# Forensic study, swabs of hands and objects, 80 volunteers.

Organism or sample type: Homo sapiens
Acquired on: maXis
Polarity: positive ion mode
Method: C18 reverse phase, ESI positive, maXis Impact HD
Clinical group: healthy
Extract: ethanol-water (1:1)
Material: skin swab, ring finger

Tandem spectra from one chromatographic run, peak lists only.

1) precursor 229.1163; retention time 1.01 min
m/z: 111.050 114.089 114.964 115.092 118.089 119.090 119.981 150.835 159.969 168.990 183.115 183.152 185.075 189.031 194.091 196.123 207.056 211.109
Abundance: 65 100 72 77 70 73 85 89 68 76 81 87 72 82 75 92 80 77

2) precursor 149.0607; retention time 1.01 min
m/z: 88.955 97.997 105.042 114.043 125.988 126.051 130.009 131.045 132.002 132.044 134.022 144.944 149.062
Abundance: 69 47 51 76 30 85 69 47 100 78 28 67 77

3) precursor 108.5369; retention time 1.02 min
m/z: 87.005 89.511 96.007 97.513 98.512 100.229 101.647 105.016
Abundance: 34 44 40 42 100 13 37 27

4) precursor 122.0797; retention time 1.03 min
m/z: 79.020 84.963 88.024 90.019 91.027 102.033 102.966 104.008 104.075 105.074 111.040 122.080
Abundance: 26 52 55 41 53 53 28 30 100 43 46 63

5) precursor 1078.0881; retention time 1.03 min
m/z: 157.081 157.108 158.094 365.450 450.441 574.874 600.900 609.983 628.643 669.102 683.910 691.819 763.497 790.191 814.084 840.072 901.050 943.945
Abundance: 100 18 21 30 24 18 12 19 20 22 12 12 18 19 12 11 12 11

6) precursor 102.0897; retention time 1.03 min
m/z: 79.017 84.959 88.022 91.035 97.026 102.090
Abundance: 59 45 38 54 83 100

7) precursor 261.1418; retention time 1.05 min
m/z: 132.103 146.064 154.075 167.081 175.120 182.019 187.019 190.990 192.118 197.124 227.063 232.072 234.093 237.083 243.131 243.189 244.120 252.088
Abundance: 76 60 78 64 67 55 51 51 63 64 59 66 99 49 100 60 67 69

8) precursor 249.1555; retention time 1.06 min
m/z: 114.089 115.107 123.080 125.095 127.068 136.074 143.076 146.081 151.111 154.102 185.102 192.940 216.162 218.818 225.040 232.075
Abundance: 22 12 22 16 5 100 14 16 11 17 13 21 15 6 22 21

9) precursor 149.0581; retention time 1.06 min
m/z: 96.031 105.034 114.047 132.005 132.105 141.055 142.018 146.986 149.059
Abundance: 94 92 90 100 66 87 56 96 92

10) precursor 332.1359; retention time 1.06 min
m/z: 110.952 131.066 149.059 149.080 155.108 173.046 188.073 189.978 209.075 217.089 219.036 237.059 271.080 271.204 282.035 303.094 314.113 330.247
Abundance: 27 26 100 35 26 30 37 39 24 26 25 27 31 28 30 39 28 24

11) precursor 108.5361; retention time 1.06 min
m/z: 87.005 97.517 98.510
Abundance: 34 39 100

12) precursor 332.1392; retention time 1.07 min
m/z: 74.970 109.096 131.982 137.063 145.083 149.058 191.051 197.051 201.082 203.071 210.143 219.052 221.085 237.063 239.240 292.986 315.130 327.151
Abundance: 25 30 34 37 36 91 29 30 38 30 29 100 36 71 31 28 38 41

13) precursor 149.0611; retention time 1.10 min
m/z: 87.027 88.011 97.006 98.879 105.032 106.956 107.055 114.136 117.051 129.157 132.004 135.000 146.060 149.061
Abundance: 64 40 66 44 32 37 44 8 73 57 66 79 48 100

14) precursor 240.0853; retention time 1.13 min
m/z: 83.086 105.036 115.964 116.957 123.078 155.151 163.109 166.991 181.052 181.081 181.127 183.099 185.081 195.059 195.089 217.978 225.109 230.141
Abundance: 93 79 96 75 79 94 82 74 90 68 74 90 100 72 97 74 72 72

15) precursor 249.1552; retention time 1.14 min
m/z: 114.089 121.055 123.087 123.115 136.071 137.073 154.078 156.976 158.113 203.068 204.160 206.071 207.056 219.062 222.945 225.977 231.040 233.157
Abundance: 40 32 35 32 100 35 36 17 35 39 36 30 32 32 41 29 25 41

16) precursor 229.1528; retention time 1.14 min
m/z: 97.991 114.097 118.081 119.951 123.047 124.957 125.064 126.064 132.101 144.005 166.006 183.110 183.139 187.950 205.033 211.072 211.109 229.154
Abundance: 23 32 20 20 26 28 23 20 24 31 21 66 19 23 24 23 28 100

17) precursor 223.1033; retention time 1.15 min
m/z: 87.042 98.046 119.071 120.081 120.869 123.012 141.952 159.977 167.076 176.066 178.100 187.104 205.121 209.135 223.103
Abundance: 35 36 27 100 33 42 24 48 36 32 48 23 37 44 59

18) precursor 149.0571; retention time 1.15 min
m/z: 87.042 91.058 104.020 105.032 106.960 114.036 122.021 126.053 132.005 133.009 139.049 149.058
Abundance: 56 71 47 69 96 83 90 100 53 64 74 73

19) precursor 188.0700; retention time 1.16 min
m/z: 79.901 84.959 97.995 111.042 118.061 141.086 142.063 143.992 144.078 145.021 146.060 160.069 166.007 166.067 166.979 170.015 177.075 188.068
Abundance: 10 8 8 8 12 8 8 10 12 9 28 8 9 10 8 9 11 100

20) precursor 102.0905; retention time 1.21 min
m/z: 79.015 84.961 88.024 90.028
Abundance: 43 100 61 19

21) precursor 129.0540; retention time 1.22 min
m/z: 83.080 86.099 97.025 101.057 105.039 112.999 114.043 114.966 115.007 123.977 127.008 129.053
Abundance: 77 45 100 65 94 82 82 66 43 48 58 51

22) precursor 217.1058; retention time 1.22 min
m/z: 110.927 127.109 145.114 151.936 156.068 157.084 159.102 164.108 173.080 174.130 181.041 191.063 197.015 197.926 208.022 217.104
Abundance: 11 14 13 22 13 16 10 4 19 19 17 12 14 5 15 100

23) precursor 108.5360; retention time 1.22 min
m/z: 89.517 98.025 98.512 98.677 100.514
Abundance: 21 23 100 9 19

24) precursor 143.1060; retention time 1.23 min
m/z: 83.084 84.966 85.063 97.098 97.111 98.109 107.087 120.976 123.038 125.097 125.982 131.966
Abundance: 62 53 58 59 54 60 46 43 16 100 61 40

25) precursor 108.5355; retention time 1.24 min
m/z: 87.006 89.507 97.526 97.733 98.017 98.513
Abundance: 23 45 68 22 56 100

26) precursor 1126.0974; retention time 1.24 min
m/z: 88.024 146.062 188.068 189.061 203.047 205.097 206.101 209.075 221.062 268.914 574.236 823.544 873.876 901.534 922.012 922.594 923.026 944.031
Abundance: 16 20 45 14 16 100 20 13 15 16 18 12 14 12 37 13 15 12

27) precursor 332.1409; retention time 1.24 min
m/z: 106.993 130.046 131.066 141.098 149.057 189.105 191.067 199.178 201.144 219.056 227.072 228.981 237.068 245.080 286.177 286.846 311.027 313.215
Abundance: 36 41 44 46 100 32 38 40 31 82 45 37 44 40 36 32 34 33

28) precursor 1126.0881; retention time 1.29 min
m/z: 188.070 189.075 205.095 206.091 206.113 223.100 440.031 454.903 586.962 632.771 732.046 773.300 780.464 921.986 922.008 922.023 923.006 987.588
Abundance: 56 12 100 25 18 14 12 13 16 15 11 11 12 13 17 18 18 11

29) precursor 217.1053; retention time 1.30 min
m/z: 100.995 101.059 111.048 115.109 123.113 131.000 146.991 153.019 155.074 170.155 171.142 173.083 177.986 182.090 183.106 189.056 194.936 217.104
Abundance: 20 17 18 17 16 20 17 16 23 25 19 20 16 18 16 25 17 100

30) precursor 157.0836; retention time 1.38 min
m/z: 95.969 102.918 110.066 111.088 114.068 114.092 155.054 157.083
Abundance: 36 54 13 25 39 30 40 100
